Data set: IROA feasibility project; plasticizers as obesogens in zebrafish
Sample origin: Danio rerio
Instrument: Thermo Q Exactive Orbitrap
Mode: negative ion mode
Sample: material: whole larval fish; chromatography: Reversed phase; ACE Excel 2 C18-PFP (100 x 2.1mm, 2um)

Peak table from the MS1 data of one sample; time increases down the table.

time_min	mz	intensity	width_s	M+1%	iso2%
2.52	88.901	9.8e4	3	-	-
2.52	100.988	6.7e4	2	-	-
2.53	132.995	4.8e4	9	-	-
2.54	89.076	1.1e5	1	-	-
2.54	100.988	6.7e4	3	-	-
2.54	136.107	1.3e5	4	-	-
2.54	260.046	6.7e4	5	-	-
2.54	517.124	3.4e4	5	25	-
2.55	198.074	8.7e4	4	-	-
2.55	204.095	5.3e4	4	-	-
2.55	266.065	4.9e4	4	-	-
2.56	328.907	2.5e4	2	-	-
2.56	346.056	9.1e4	4	-	-
2.57	96.960	1.5e5	1	-	-
2.57	146.946	5.0e4	251	-	-
2.57	104.953	3.3e4	6	-	-
2.57	82.971	2.2e4	2	-	-
2.59	89.075	1.4e5	1	-	-
2.59	89.010	1.4e5	8	-	-
2.59	88.899	1.4e5	1	-	-
2.59	100.988	6.8e4	1	-	-
2.59	238.891	4.6e4	191	-	-
2.61	88.965	1.4e5	13	-	-
2.63	89.075	1.0e5	1	-	-
2.63	88.901	5.8e4	2	-	-
2.64	312.895	3.1e4	4	-	-
2.64	246.944	2.6e4	6	-	-
2.64	231.978	2.1e4	1	-	-
2.66	100.988	6.3e4	4	-	-
2.67	111.973	2.5e4	5	-	-
2.67	88.964	1.3e5	3	-	-
2.67	100.988	6.7e4	4	-	-
2.67	268.953	2.9e4	10	-	-
2.69	88.901	1.0e5	2	-	-
2.70	80.974	3.9e4	90	-	-
2.72	150.962	3.1e4	15	-	-
2.72	72.992	1.6e5	3	-	-
2.72	245.114	2.3e4	1	-	-
2.73	92.007	6.3e4	38	-	-
2.73	170.942	3.4e4	6	-	-
2.73	178.958	2.7e4	11	-	-
2.74	88.899	1.6e5	2	-	-
2.74	238.878	2.4e4	1	-	-
2.75	304.914	4.2e4	31	-	-
2.76	100.988	7.4e4	4	-	-
2.77	111.020	3.9e4	5	-	-
2.77	298.916	2.9e4	4	-	-
2.77	279.038	1.5e5	4	12	-
2.78	281.036	5.6e4	4	-	-
2.78	311.050	3.5e4	5	-	-
2.78	305.063	3.1e4	4	-	-
2.78	357.054	2.4e4	2	-	-
2.80	89.011	1.1e5	3	-	-
2.80	89.075	1.3e5	3	-	-
2.80	100.988	5.9e4	2	-	-
2.81	290.948	2.6e4	4	-	-
2.81	118.992	2.4e4	12	-	-
2.81	89.076	6.5e4	2	-	-
2.82	208.917	2.4e4	3	-	-
2.83	100.988	7.3e4	2	-	-
2.83	144.975	2.5e4	8	-	-
2.83	89.075	1.2e5	1	-	-
2.83	88.899	1.0e5	1	-	-
2.84	166.924	2.5e4	13	-	-
2.86	78.958	2.3e4	5	-	-
2.87	88.901	6.6e4	2	-	-
2.87	100.988	6.3e4	2	-	-
2.87	84.009	3.2e4	47	-	-
2.89	88.901	6.5e4	3	-	-
2.91	121.030	2.3e4	5	-	-
2.91	303.084	3.7e4	4	-	-
2.93	161.045	6.8e4	4	-	-
2.93	100.988	6.2e4	3	-	-
2.93	130.014	2.6e4	7	-	-
2.93	246.971	2.2e4	4	-	-
2.95	256.955	4.6e4	92	-	-
2.96	100.988	6.7e4	3	-	-
2.97	88.901	6.2e4	2	-	-
2.98	89.077	4.7e4	3	-	-
2.98	259.876	3.0e4	5	-	-
2.98	92.007	6.1e4	15	-	-
3.00	89.011	1.1e5	2	-	-
3.00	144.923	2.3e4	8	-	-
3.02	89.009	1.5e5	26	-	-
3.03	346.056	3.1e4	4	-	-
3.04	89.076	1.2e5	2	-	-
3.04	88.901	7.8e4	3	-	-
3.04	221.941	2.5e4	2	-	-
3.06	222.947	2.6e4	2	-	-
3.07	100.988	7.0e4	3	-	-
3.07	89.075	1.3e5	1	-	-
3.08	88.899	1.0e5	4	-	-
3.08	198.936	1.2e5	371	-	-
3.08	219.893	2.6e4	1	-	-
3.11	100.988	6.9e4	3	-	-
3.11	198.894	2.1e4	1	-	-
3.12	178.977	2.6e4	99	-	-
3.13	203.019	6.3e4	4	-	-
3.13	530.879	2.1e4	3	-	-
3.15	321.048	7.2e4	5	-	-
3.18	194.068	5.3e4	4	-	-
3.18	236.079	4.7e4	5	-	-
3.18	154.026	2.7e4	3	-	-
3.18	238.094	3.2e4	1	-	-
3.19	88.902	1.0e5	3	-	-
3.19	231.978	2.3e4	5	-	-
3.19	298.070	3.4e4	4	-	-
3.20	197.031	5.3e4	5	-	-
3.20	160.842	2.7e4	3	-	-
3.20	100.988	7.0e4	5	-	-
3.20	167.021	3.4e4	4	-	-
3.21	88.965	1.5e5	5	-	-
3.22	454.020	4.6e4	4	-	-
3.22	156.962	2.1e4	7	-	-
3.22	448.006	6.3e4	5	11	-
3.22	304.057	2.5e4	2	-	-
3.23	322.898	4.8e4	229	-	-
3.23	404.014	4.5e4	5	-	-
3.23	88.899	1.5e5	3	-	-
3.23	432.041	1.1e5	5	18	-
3.23	204.980	6.0e4	74	-	-
3.23	240.051	5.2e4	5	-	-
3.23	100.988	8.0e4	3	-	-
3.25	238.878	2.4e4	1	-	-
3.26	298.916	3.6e4	10	-	-
3.26	231.978	2.4e4	1	-	-
3.26	72.992	1.5e5	2	-	-
3.26	100.988	6.4e4	1	-	-
3.27	88.901	7.2e4	3	-	-
3.28	328.907	2.3e4	4	-	-
3.30	374.912	2.2e4	5	-	-
3.31	100.988	6.5e4	5	-	-
3.31	265.049	2.9e4	3	-	-
3.31	208.947	2.5e4	6	-	-
3.31	89.075	1.6e5	3	-	-
3.31	88.899	1.3e5	2	-	-
3.31	92.007	7.1e4	42	-	-
3.32	88.965	1.5e5	10	-	-
3.33	144.976	2.9e4	4	-	-
3.34	362.050	7.3e4	5	-	-
3.38	298.916	3.8e4	9	-	-
3.38	222.936	2.5e4	3	-	-
3.38	100.988	7.3e4	2	-	-
3.38	148.954	4.4e4	8	-	-
3.38	221.941	3.4e4	8	-	-
3.38	140.986	2.5e4	5	-	-
3.39	88.966	1.5e5	9	-	-
3.39	354.015	2.4e4	3	-	-
3.40	181.070	1.1e5	5	-	-
3.40	360.033	2.7e4	3	-	-
3.40	100.988	6.9e4	1	-	-
3.40	244.046	2.3e4	2	-	-
3.41	316.044	5.9e4	5	-	-
3.41	310.025	5.7e4	4	-	-
3.41	298.064	3.0e4	4	-	-
3.41	530.879	2.3e4	6	-	-
3.41	389.143	3.8e4	3	-	-
3.41	210.972	4.7e4	5	-	-
3.41	242.067	3.8e4	5	-	-
3.41	383.123	2.8e4	3	-	-
3.42	132.995	8.7e4	5	-	-
3.42	248.087	3.0e4	3	-	-
3.42	119.947	2.3e4	4	-	-
3.42	254.073	1.4e5	5	-	-
3.42	89.076	1.2e5	2	-	-
3.42	238.025	2.7e4	3	-	-
3.42	322.061	2.5e4	2	-	-
3.42	148.990	2.4e4	2	-	-
3.43	292.044	3.8e4	4	-	-
3.43	130.014	2.3e4	3	-	-
3.43	89.010	1.6e5	17	-	-
3.44	100.988	7.8e4	6	-	-
3.44	88.901	7.4e4	3	-	-
3.44	89.074	1.5e5	3	-	-
3.45	88.899	1.4e5	2	-	-
3.45	129.019	1.6e5	4	-	-
3.45	121.030	3.4e4	12	-	-
3.45	328.907	2.2e4	1	-	-
3.46	103.003	2.2e4	3	-	-
3.46	72.992	1.6e5	4	-	-
3.46	248.960	2.9e4	6	-	-
3.49	89.076	1.2e5	2	-	-
3.50	198.894	2.2e4	2	-	-
3.50	208.917	2.4e4	4	-	-
3.51	88.899	1.1e5	3	-	-
3.52	517.124	4.4e4	5	-	-
3.54	100.988	7.2e4	4	-	-
3.54	307.928	5.1e4	233	-	-
3.55	340.937	2.6e4	1	-	-
3.55	219.893	2.3e4	2	-	-
3.57	298.916	2.8e4	5	-	-
3.58	224.042	3.0e4	3	-	-
3.58	290.015	2.2e4	2	-	-
3.59	269.039	2.2e4	2	-	-
3.59	314.037	1.2e5	5	13	-
3.59	179.045	4.6e4	4	-	-
3.60	100.988	6.7e4	4	-	-
3.60	246.025	5.2e4	4	-	-
3.60	268.033	4.3e4	4	-	-
3.60	307.995	2.7e4	3	-	-
